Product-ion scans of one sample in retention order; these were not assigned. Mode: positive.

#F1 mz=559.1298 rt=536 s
223.0650 [8] 224.0622 [4] 225.0445 [4] 226.0469 [3] 227.0419 [4] 285.0100 [3] 287.0089 [5] 299.0626 [3] 300.0650 [4] 301.0574 [6] 302.0573 [3] 356.0703 [5] 357.0692 [8] 358.0694 [4] 559.1334 [100]

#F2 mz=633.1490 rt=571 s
73.0491 [2] 149.0458 [2] 167.0525 [2] 223.0640 [8] 224.0652 [4] 225.0582 [7] 226.0466 [2] 227.0416 [2] 269.0007 [3] 281.0512 [1] 285.0107 [5] 286.0110 [2] 287.0074 [3] 299.0637 [8] 300.0640 [3] 301.0607 [4] 302.0635 [1] 303.0536 [1] 355.0684 [9] 356.0687 [9] 357.0673 [13] 358.0659 [5] 359.0315 [1] 359.0630 [2] 360.0278 [2] 361.0269 [4] 362.0223 [1] 371.1017 [4] 372.1080 [1] 373.0962 [5] 374.0945 [1] 375.0667 [1] 431.0920 [2] 633.1494 [100]

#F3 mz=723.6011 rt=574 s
723.6020 [100]

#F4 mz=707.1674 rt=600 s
167.0564 [2] 223.0614 [3] 224.0652 [3] 225.0645 [2] 285.0076 [4] 287.0122 [3] 299.0587 [4] 300.0603 [1] 301.0576 [4] 343.0170 [2] 355.0670 [5] 356.0707 [5] 357.0671 [9] 358.0746 [2] 359.0289 [2] 360.0385 [2] 361.0276 [3] 371.1065 [3] 372.1018 [2] 373.1034 [3] 430.0857 [2] 431.0905 [2] 707.1679 [100]

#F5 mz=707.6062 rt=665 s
705.5928 [5] 707.6060 [100]

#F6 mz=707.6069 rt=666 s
203.0480 [2] 705.5904 [12] 707.6062 [100]

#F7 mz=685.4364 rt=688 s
684.4568 [8] 685.4353 [100]

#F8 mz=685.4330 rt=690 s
683.4457 [5] 683.5518 [10] 685.4376 [100]

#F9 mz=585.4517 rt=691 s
529.3847 [5] 558.0172 [5] 585.4487 [100]

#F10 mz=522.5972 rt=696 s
298.3454 [4] 522.5979 [100]

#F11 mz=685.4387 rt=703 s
683.5193 [2] 685.4362 [100]

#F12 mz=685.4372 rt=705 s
685.4361 [100] 685.5962 [1]

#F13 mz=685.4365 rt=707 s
685.4369 [100]

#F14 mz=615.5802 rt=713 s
615.4473 [1] 615.4836 [1] 615.5811 [100]

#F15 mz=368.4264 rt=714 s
195.9707 [7] 368.4271 [100]

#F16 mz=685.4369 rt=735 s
683.6270 [3] 685.4373 [100]

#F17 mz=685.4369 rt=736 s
683.4498 [3] 685.4381 [100]

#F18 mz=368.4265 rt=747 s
87.9775 [5] 152.9634 [7] 173.9890 [6] 195.9724 [11] 368.4268 [100]

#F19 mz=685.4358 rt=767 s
683.4245 [4] 685.4362 [100]

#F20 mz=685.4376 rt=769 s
683.4322 [5] 685.4364 [100]

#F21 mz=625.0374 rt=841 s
393.9709 [2] 413.9763 [1] 415.9725 [1] 455.9866 [2] 475.9932 [2] 477.9886 [4] 540.0065 [11] 541.0082 [1] 558.0161 [4] 622.0286 [100] 623.0314 [17]

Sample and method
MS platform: maXis
Run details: method: C18 UHPLC, positive mode, maXis Impact; run type: blank
Dataset: GFOP - Food - Beverage - plate28 beverage
Tags: food, beverage, GFOP
